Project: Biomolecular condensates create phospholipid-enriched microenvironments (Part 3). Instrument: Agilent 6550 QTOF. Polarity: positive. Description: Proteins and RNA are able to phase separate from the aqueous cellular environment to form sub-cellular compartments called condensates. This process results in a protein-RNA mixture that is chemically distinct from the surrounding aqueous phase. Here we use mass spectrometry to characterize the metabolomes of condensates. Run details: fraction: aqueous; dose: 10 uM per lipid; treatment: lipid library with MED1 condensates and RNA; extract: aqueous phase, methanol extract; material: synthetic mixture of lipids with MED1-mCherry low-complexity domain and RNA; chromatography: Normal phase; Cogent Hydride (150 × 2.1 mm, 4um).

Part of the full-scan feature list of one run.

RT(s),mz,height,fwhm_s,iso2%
1593,252.242,7.1e4,28,-
1595,329.098,1.2e6,28,-
1595,311.188,9.1e5,28,-
1595,235.171,4.0e5,28,-
1595,310.204,2.4e5,28,-
1595,351.229,9.2e4,28,-
1595,149.024,8.5e4,28,-
1595,197.155,8.3e4,28,-
1595,169.087,7.9e4,28,-
1595,238.144,6.1e4,28,-
1595,335.234,5.7e4,28,-
1596,225.151,1.3e6,28,-
1596,221.119,8.1e5,28,-
1596,277.182,5.6e5,28,-
1596,309.207,2.0e5,28,-
1596,343.112,1.7e5,28,-
1596,219.139,1.5e5,28,-
1596,209.191,1.3e5,28,-
1596,310.237,1.1e5,28,-
1596,257.176,6.0e4,28,-
1596,165.092,5.4e4,28,-
1598,237.223,2.4e5,28,-
1598,249.109,8.4e4,28,-
1599,278.185,1.1e5,28,-
1600,237.114,5.0e5,28,-
1600,326.205,2.1e5,28,-
1601,223.207,3.7e5,28,-
1601,255.124,5.2e4,28,-
1605,203.108,2.3e5,28,-
1605,291.197,6.0e4,28,-
1607,161.097,2.5e5,28,-
1607,235.094,1.5e5,28,-
1608,251.238,3.7e5,28,-
1608,312.191,1.8e5,28,-
1608,224.210,6.6e4,28,-
1608,209.154,5.3e4,28,-
1609,293.177,1.3e6,28,-
1609,315.082,3.0e5,28,-
1610,279.161,7.6e4,28,-
1610,265.181,6.0e4,28,-
1611,294.208,5.5e5,28,-
1611,302.198,1.0e5,28,-
1611,238.117,7.9e4,28,-
1611,269.140,5.4e4,28,-
1612,209.118,1.1e5,28,-
1616,223.200,3.7e5,9,-
1616,279.153,7.6e4,9,-
1617,325.203,9.4e5,28,-
1617,322.134,1.6e5,28,-
1617,295.203,1.2e5,28,-
1617,165.056,5.0e4,28,-
1618,249.102,7.9e4,9,-
1618,165.085,5.1e4,9,-
1618,269.133,5.0e4,9,-
1619,307.116,7.7e6,28,2
1619,293.100,2.0e6,28,2
1619,292.115,6.3e4,28,-
1621,330.093,1.3e5,9,-
1622,203.100,2.2e5,9,-
1622,322.127,1.7e5,9,-
1622,302.190,1.1e5,9,-
1622,169.080,7.6e4,9,-
1695,221.112,7.3e5,11,-
1695,277.175,5.0e5,11,-
1695,235.164,4.0e5,11,-
1695,161.090,2.2e5,11,-
1695,203.101,2.0e5,11,-
1695,343.106,1.3e5,11,-
1695,209.184,1.2e5,11,-
1695,295.196,1.1e5,11,-
1695,209.111,1.1e5,11,-
1695,269.133,5.3e4,11,-
1695,238.137,5.2e4,11,-
1697,307.109,8.4e6,11,-
1697,293.093,2.6e6,11,-
1697,225.143,1.3e6,11,-
1697,311.181,8.8e5,11,3
1697,237.107,4.8e5,11,-
1697,223.200,3.6e5,11,-
1697,251.231,3.5e5,11,-
1697,237.215,2.2e5,11,-
1697,310.197,2.1e5,11,-
1697,309.200,1.9e5,11,-
1697,235.087,1.8e5,11,-
1697,219.132,1.4e5,11,-
1697,197.148,9.2e4,11,-
1697,169.080,7.7e4,11,-
1697,249.102,7.2e4,11,-
1697,118.080,6.1e4,11,-
1697,295.097,5.2e4,11,-
1700,294.096,2.8e5,11,-
1700,265.174,5.6e4,11,-
1703,226.146,1.8e5,11,-
1703,238.110,7.3e4,11,-
1703,239.157,6.9e4,11,-
1703,253.138,6.7e4,11,-
1703,257.169,5.8e4,11,-
1711,329.091,8.6e5,10,-
1711,237.215,2.1e5,10,-
1711,169.080,7.4e4,10,-
1711,118.081,5.7e4,10,-
1713,251.231,3.3e5,10,-
1713,312.184,1.6e5,10,-
1713,278.178,9.7e4,10,-
1713,224.203,6.1e4,10,-
1716,325.196,8.7e5,10,3
1716,311.181,8.6e5,10,-
1716,221.112,7.2e5,10,-
1716,277.175,5.0e5,10,-
1716,237.107,4.8e5,10,-
1716,223.200,3.4e5,10,-
1716,315.075,2.9e5,10,-
1716,310.197,2.0e5,10,-
1716,219.132,1.3e5,10,-
1716,343.105,1.3e5,10,-
1716,295.196,1.1e5,10,-
1716,330.093,1.1e5,10,-
1716,209.111,1.1e5,10,-
1716,310.229,9.7e4,10,-
1716,149.018,8.4e4,10,-
1716,265.174,5.5e4,10,-
1716,209.147,5.1e4,10,-
1716,255.117,5.0e4,10,-
1718,307.109,8.4e6,10,2
1718,293.093,2.6e6,10,-
1718,321.124,1.3e6,10,-
1718,225.143,1.2e6,10,-
1718,293.170,1.2e6,10,-
1718,235.164,3.7e5,10,-
1718,161.090,2.3e5,10,-
1718,302.191,9.8e4,10,-
1718,197.148,9.0e4,10,-
1718,249.102,6.8e4,10,-
1718,253.138,6.6e4,10,-
1718,59.055,5.8e4,10,-
1718,257.169,5.8e4,10,-
1718,238.137,5.1e4,10,-
1718,291.190,5.0e4,10,-
